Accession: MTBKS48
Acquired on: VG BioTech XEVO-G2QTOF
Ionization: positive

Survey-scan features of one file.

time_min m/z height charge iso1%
0.83 157.107 4.5e2 - -
0.83 588.966 3.9e2 - -
0.83 282.815 9.8e2 - -
0.83 632.777 6.2e2 - -
0.83 642.798 5.6e2 - -
0.83 630.775 5.1e2 - -
0.83 558.826 4.6e2 - -
0.83 634.761 4.2e2 - -
0.83 560.917 4.1e2 - -
0.83 450.830 4.0e2 - -
0.83 662.810 3.9e2 - -
0.83 644.793 3.7e2 - -
0.83 435.845 3.7e2 - -
0.83 308.949 8.2e2 - -
0.83 408.923 6.8e2 - -
0.83 558.844 5.8e2 - -
0.83 560.842 4.9e2 - -
0.83 196.858 4.1e2 - -
0.84 519.019 9.5e2 - -
0.84 214.851 8.8e2 - -
0.84 476.959 8.1e2 - -
0.84 463.101 7.8e2 - -
0.84 474.877 5.8e2 - -
0.84 235.059 5.0e2 - -
0.84 382.865 4.6e2 - -
0.84 197.055 3.9e2 - -
0.84 490.977 8.2e2 - -
0.84 449.949 8.1e2 - -
0.84 410.927 5.0e2 - -
0.84 431.935 4.4e2 - -
0.84 366.869 4.2e2 - -
0.84 339.855 4.1e2 - -
0.84 382.885 4.0e2 - -
0.84 380.872 3.6e2 - -
0.84 508.989 9.5e2 - -
0.84 259.985 6.5e2 - -
0.84 605.062 5.2e2 - -
0.84 114.894 4.7e2 - -
0.84 326.962 4.1e2 - -
0.84 132.127 3.7e2 - -
0.84 577.021 7.5e2 - -
0.84 425.144 4.3e2 - -
0.84 431.946 4.2e2 - -
0.84 425.905 3.4e2 - -
0.84 591.040 8.9e2 - -
0.84 409.004 7.9e2 - -
0.84 282.906 7.0e2 - -
0.84 387.188 6.3e2 - -
0.84 396.879 5.3e2 - -
0.84 383.087 4.8e2 - -
0.84 372.848 4.6e2 - -
0.84 439.916 4.5e2 - -
0.84 470.805 3.8e2 - -
0.84 349.230 8.8e2 - -
0.84 397.100 6.7e2 - -
0.84 195.065 6.0e2 - -
0.84 164.071 3.7e2 - -
0.85 468.930 8.4e2 - -
0.85 482.940 7.7e2 - -
0.85 393.988 4.7e2 - -
0.85 510.978 3.5e2 - -
0.85 207.014 8.1e2 - -
0.85 298.921 5.5e2 - -
0.85 168.006 4.7e2 - -
0.85 207.018 4.6e2 - -
0.85 286.140 3.8e2 - -
0.85 236.995 6.9e2 - -
0.85 214.075 6.6e2 - -
0.85 115.087 5.6e2 - -
0.85 110.072 5.6e2 - -
0.85 112.088 5.5e2 - -
0.85 298.059 4.9e2 - -
0.85 70.066 4.5e2 - -
0.85 399.871 4.1e2 - -
0.85 358.188 3.8e2 - -
0.85 410.984 3.7e2 - -
0.85 507.969 6.5e2 - -
0.85 369.056 5.1e2 - -
0.85 171.016 4.7e2 - -
0.85 309.927 4.6e2 - -
0.85 291.975 4.2e2 - -
0.85 397.879 3.8e2 - -
0.85 106.051 3.5e2 - -
0.86 358.921 7.1e2 - -
0.86 397.870 5.3e2 - -
0.86 336.953 5.1e2 - -
0.86 349.006 4.7e2 - -
0.86 432.222 4.2e2 - -
0.86 348.858 3.4e2 - -
0.86 507.950 3.4e2 - -
0.86 102.055 9.9e2 - -
0.86 101.072 8.4e2 - -
0.86 331.099 8.3e2 - -
0.86 117.073 3.4e2 - -
0.86 275.846 5.8e2 - -
0.86 459.872 5.7e2 - -
0.86 414.759 5.6e2 - -
0.86 313.800 5.6e2 - -
0.86 304.148 5.0e2 - -
0.86 187.031 1.0e3 - -
0.86 176.892 4.0e2 - -
0.86 310.829 4.0e2 - -
0.86 168.003 3.9e2 - -
0.86 242.866 3.8e2 - -
0.86 325.938 8.0e2 - -
0.86 298.996 3.7e2 - -
0.87 331.105 5.8e2 - -
0.87 341.816 5.2e2 - -
0.87 525.841 4.5e2 - -
0.87 313.809 4.3e2 - -
0.87 168.007 4.2e2 - -
0.87 414.752 4.1e2 - -
0.87 209.963 3.4e2 - -
0.87 141.912 3.5e2 - -
0.87 132.056 6.1e2 - -
0.88 322.963 5.1e2 - -
0.88 223.989 4.6e2 - -
0.88 132.053 4.4e2 - -
0.88 281.048 3.5e2 - -
0.89 247.057 5.4e2 - -
0.89 336.947 3.8e2 - -
0.89 157.107 3.7e2 - -
0.89 208.975 8.1e2 - -
0.89 120.065 4.6e2 - -
0.89 224.991 5.8e2 - -
0.89 160.078 5.0e2 - -
0.89 134.046 3.8e2 - -
0.89 291.132 3.6e2 - -
0.90 259.118 3.7e2 - -
0.90 322.972 9.6e2 - -
0.90 113.071 8.0e2 1 9
0.90 219.027 9.6e2 - -
0.90 173.022 3.8e2 - -
0.90 216.060 3.5e2 - -
0.90 70.067 5.4e2 - -
0.90 188.177 4.8e2 - -
0.90 352.969 4.2e2 - -
0.91 336.947 3.4e2 - -
0.91 188.182 3.4e2 - -
0.91 177.108 3.7e2 - -
0.91 127.039 6.4e2 1 16
0.91 341.821 3.9e2 - -
0.91 252.971 5.6e2 - -
0.91 379.062 4.4e2 - -
0.91 158.089 6.9e2 - -
0.91 285.013 6.3e2 - -
0.91 145.051 5.0e2 - -
0.92 157.093 3.4e2 - -
0.92 158.083 8.1e2 - -
0.92 372.930 7.1e2 - -
0.92 407.908 6.5e2 - -
0.92 123.077 7.4e2 - -
0.92 283.133 6.1e2 - -
0.92 281.108 5.2e2 - -
0.92 506.986 4.0e2 - -
0.93 304.156 4.6e2 - -
0.93 267.126 9.4e2 - -
0.93 203.156 4.6e2 - -
0.93 218.045 3.9e2 - -
0.93 700.042 6.4e2 - -
0.93 328.110 4.1e2 - -
0.93 857.132 6.8e2 - -
0.93 895.097 4.2e2 - -
0.93 857.150 7.0e2 - -
0.93 469.028 6.9e2 - -
0.93 149.081 3.4e2 - -
0.94 138.055 8.7e2 - -
0.94 664.090 7.3e2 - -
0.94 1014.250 5.8e2 1 49
0.94 205.082 3.8e2 - -
0.94 1211.281 3.5e2 - -
0.94 1209.326 6.0e2 - -
0.94 237.021 5.2e2 - -
0.94 587.177 5.2e2 - -
0.94 1210.310 5.0e2 - -
0.94 1014.263 4.5e2 - -
0.94 1014.227 3.5e2 - -
0.94 386.160 7.7e2 - -
0.94 732.226 3.8e2 1 47
0.94 537.194 9.8e2 - -
0.94 267.122 6.4e2 - -
0.94 650.177 4.5e2 - -
0.94 177.107 4.2e2 - -
0.94 101.071 4.0e2 - -
0.94 304.162 3.9e2 - -
0.94 299.136 3.9e2 - -
0.95 267.110 5.9e2 - -
0.95 445.041 3.7e2 - -
0.95 136.079 6.9e2 - -
0.95 281.104 4.1e2 - -
0.95 586.167 9.6e2 - -
0.95 205.086 4.5e2 - -
0.95 576.138 7.5e2 - -
0.95 738.190 6.3e2 - -
0.95 143.082 5.7e2 - -
0.95 122.074 7.3e2 - -
0.96 276.120 6.1e2 - -
0.96 371.158 5.5e2 - -
0.96 651.249 4.0e2 - -
0.96 141.016 4.8e2 - -
